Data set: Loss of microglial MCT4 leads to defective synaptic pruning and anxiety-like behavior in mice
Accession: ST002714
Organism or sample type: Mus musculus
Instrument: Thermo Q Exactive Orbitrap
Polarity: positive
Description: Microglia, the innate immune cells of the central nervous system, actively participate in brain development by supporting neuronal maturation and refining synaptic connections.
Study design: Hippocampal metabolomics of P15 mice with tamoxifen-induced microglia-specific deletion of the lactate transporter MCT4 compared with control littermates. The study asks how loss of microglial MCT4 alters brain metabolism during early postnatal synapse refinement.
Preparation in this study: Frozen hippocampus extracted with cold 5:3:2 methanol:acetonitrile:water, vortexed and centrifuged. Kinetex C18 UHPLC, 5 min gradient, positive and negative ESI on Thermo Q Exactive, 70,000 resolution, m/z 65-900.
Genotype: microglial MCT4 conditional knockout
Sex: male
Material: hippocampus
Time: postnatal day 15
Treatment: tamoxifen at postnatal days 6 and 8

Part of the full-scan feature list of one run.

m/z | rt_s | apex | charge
102.128 | 157 | 4.8e3 | -
824.558 | 157 | 4.8e3 | 1
105.110 | 157 | 3.7e3 | -
829.555 | 157 | 3.4e3 | -
797.529 | 157 | 3.2e3 | -
449.346 | 157 | 3.1e3 | -
882.600 | 157 | 2.9e3 | -
719.578 | 157 | 2.8e3 | -
92.732 | 157 | 2.7e3 | -
728.521 | 157 | 2.5e3 | -
81.729 | 157 | 2.5e3 | -
862.633 | 157 | 2.4e3 | -
87.173 | 157 | 1.9e3 | -
419.750 | 157 | 1.7e3 | -
88.725 | 157 | 1.5e3 | -
152.057 | 157 | 1.5e3 | -
190.395 | 157 | 1.4e3 | -
431.755 | 158 | 3.8e3 | -
114.055 | 158 | 3.2e3 | -
268.264 | 158 | 6.5e4 | -
300.290 | 158 | 8.4e3 | -
227.010 | 158 | 3.3e3 | -
720.554 | 158 | 2.8e3 | -
350.327 | 158 | 2.6e3 | -
709.547 | 158 | 1.7e3 | -
502.293 | 159 | 3.3e4 | 1
342.337 | 159 | 7.1e3 | -
771.567 | 159 | 4.8e3 | -
228.008 | 159 | 2.2e3 | -
92.732 | 159 | 2.1e3 | -
384.348 | 159 | 2.1e3 | -
728.557 | 159 | 1.5e3 | -
69.045 | 159 | 7.9e4 | -
428.270 | 159 | 4.7e3 | -
524.371 | 159 | 3.6e3 | -
393.741 | 159 | 3.5e3 | -
430.748 | 159 | 3.1e3 | -
111.092 | 159 | 1.5e3 | -
101.071 | 160 | 4.3e5 | -
84.064 | 160 | 1.4e5 | -
111.520 | 160 | 4.2e4 | -
84.057 | 160 | 2.3e4 | -
223.989 | 160 | 2.3e4 | -
73.029 | 160 | 1.6e4 | -
708.545 | 160 | 9.7e3 | -
408.258 | 160 | 7.6e3 | -
790.623 | 160 | 7.6e3 | -
84.284 | 160 | 6.7e3 | -
87.399 | 160 | 6.2e3 | -
85.393 | 160 | 6.2e3 | -
814.629 | 160 | 5.6e3 | 1
792.589 | 160 | 3.5e3 | -
81.729 | 160 | 2.9e3 | -
397.325 | 160 | 2.8e3 | -
152.995 | 160 | 2.4e3 | -
381.330 | 160 | 2.3e3 | -
221.994 | 160 | 1.5e3 | -
195.640 | 160 | 1.5e3 | -
105.042 | 160 | 3.3e5 | -
83.062 | 160 | 4.6e4 | -
86.096 | 160 | 4.0e4 | -
79.990 | 160 | 3.9e4 | -
122.925 | 160 | 3.0e4 | -
90.977 | 160 | 1.7e4 | -
106.951 | 160 | 1.1e4 | -
326.306 | 160 | 1.1e4 | -
258.900 | 160 | 9.5e3 | -
144.988 | 160 | 7.1e3 | -
81.988 | 160 | 6.0e3 | -
190.912 | 160 | 5.7e3 | -
84.911 | 160 | 4.3e3 | -
556.304 | 160 | 3.5e3 | -
410.848 | 160 | 3.0e3 | -
110.519 | 160 | 2.3e3 | -
209.013 | 160 | 2.3e3 | -
700.528 | 160 | 2.0e3 | -
90.055 | 160 | 1.9e3 | -
795.608 | 160 | 1.8e3 | -
153.994 | 160 | 1.6e3 | -
129.536 | 160 | 1.3e3 | -
420.248 | 161 | 2.2e3 | -
432.256 | 161 | 1.5e3 | -
866.528 | 162 | 3.3e3 | 1
782.643 | 162 | 2.4e3 | -
744.494 | 162 | 2.3e3 | -
180.990 | 162 | 1.6e3 | -
358.835 | 162 | 1.6e3 | -
157.989 | 162 | 3.3e3 | -
78.503 | 162 | 2.9e3 | -
429.770 | 162 | 2.8e3 | -
302.306 | 162 | 2.8e3 | -
856.583 | 162 | 2.6e3 | -
781.592 | 162 | 2.3e3 | -
452.278 | 162 | 2.2e3 | -
651.442 | 162 | 1.3e3 | -
84.619 | 163 | 2.8e4 | -
833.589 | 163 | 2.8e4 | -
84.057 | 163 | 1.8e4 | -
730.594 | 163 | 1.3e4 | -
777.563 | 163 | 9.5e3 | -
81.505 | 163 | 7.6e3 | -
84.731 | 163 | 6.8e3 | -
830.568 | 163 | 5.7e3 | -
85.393 | 163 | 5.6e3 | -
781.558 | 163 | 4.9e3 | -
369.352 | 163 | 4.4e3 | -
224.989 | 163 | 3.5e3 | -
125.000 | 163 | 3.0e3 | -
85.505 | 163 | 2.9e3 | -
87.510 | 163 | 2.9e3 | -
760.677 | 163 | 2.8e3 | -
92.732 | 163 | 2.8e3 | -
408.759 | 163 | 2.5e3 | -
92.508 | 163 | 1.9e3 | -
745.557 | 163 | 5.8e3 | -
764.599 | 163 | 4.6e3 | -
850.558 | 163 | 4.3e3 | -
256.152 | 163 | 3.0e3 | -
528.309 | 163 | 2.8e3 | -
772.077 | 163 | 2.8e3 | -
226.952 | 163 | 2.8e3 | -
406.748 | 163 | 2.8e3 | -
132.056 | 163 | 2.6e3 | -
862.631 | 163 | 2.4e3 | -
148.112 | 163 | 2.3e3 | -
174.128 | 163 | 2.1e3 | -
428.771 | 164 | 2.9e3 | -
81.045 | 164 | 9.6e4 | -
113.071 | 164 | 6.7e4 | -
95.060 | 164 | 1.5e4 | -
98.071 | 164 | 9.9e3 | -
75.055 | 164 | 7.0e3 | -
117.066 | 164 | 5.8e3 | -
85.076 | 164 | 4.5e3 | -
80.049 | 164 | 2.8e3 | -
433.266 | 164 | 2.7e3 | -
774.601 | 164 | 2.4e3 | -
148.087 | 164 | 2.1e3 | -
112.519 | 164 | 2.0e3 | -
69.045 | 165 | 7.9e4 | -
104.107 | 165 | 5.9e4 | -
111.519 | 165 | 4.5e4 | -
84.057 | 165 | 2.0e4 | -
90.977 | 165 | 1.4e4 | -
106.046 | 165 | 1.0e4 | -
106.951 | 165 | 8.0e3 | -
152.022 | 165 | 5.1e3 | -
718.574 | 165 | 5.1e3 | -
132.003 | 165 | 4.9e3 | -
124.923 | 165 | 4.9e3 | -
97.076 | 165 | 4.8e3 | -
88.112 | 165 | 3.6e3 | -
155.154 | 165 | 3.5e3 | -
429.270 | 165 | 2.8e3 | -
158.964 | 165 | 2.2e3 | -
426.823 | 165 | 1.7e3 | -
818.605 | 165 | 1.5e3 | -
114.066 | 165 | 8.4e4 | 1
338.342 | 165 | 6.9e3 | -
356.353 | 165 | 5.6e3 | -
415.321 | 165 | 3.2e3 | -
98.512 | 165 | 2.6e3 | -
117.110 | 165 | 1.7e3 | -
141.102 | 165 | 1.4e3 | -
83.058 | 166 | 1.9e4 | -
820.526 | 166 | 1.7e4 | 1
770.510 | 166 | 1.1e4 | -
805.556 | 166 | 9.6e3 | -
846.540 | 166 | 7.0e3 | -
217.105 | 166 | 4.9e3 | -
845.528 | 166 | 4.6e3 | -
172.976 | 166 | 4.3e3 | -
102.034 | 166 | 4.3e3 | -
92.508 | 166 | 2.9e3 | -
534.296 | 166 | 2.8e3 | -
233.079 | 166 | 2.8e3 | -
326.887 | 166 | 2.6e3 | -
410.849 | 166 | 2.5e3 | -
101.068 | 166 | 2.5e3 | -
797.529 | 166 | 2.0e3 | -
728.558 | 166 | 1.8e3 | -
790.575 | 166 | 1.6e3 | -
773.590 | 166 | 1.6e3 | -
85.061 | 166 | 1.4e3 | -
87.286 | 166 | 1.4e3 | -
782.570 | 167 | 5.5e5 | 1
146.981 | 167 | 4.6e5 | -
808.585 | 167 | 1.9e5 | 1
806.570 | 167 | 1.8e5 | 1
496.340 | 167 | 1.5e5 | 1
153.139 | 167 | 7.7e4 | -
84.508 | 167 | 6.1e4 | -
86.097 | 167 | 5.5e4 | -
86.951 | 167 | 2.8e4 | -
763.596 | 167 | 2.6e4 | -
776.560 | 167 | 1.8e4 | -
736.577 | 167 | 1.6e4 | 1
731.606 | 167 | 1.5e4 | 1
794.570 | 167 | 1.3e4 | 1
90.065 | 167 | 1.3e4 | -
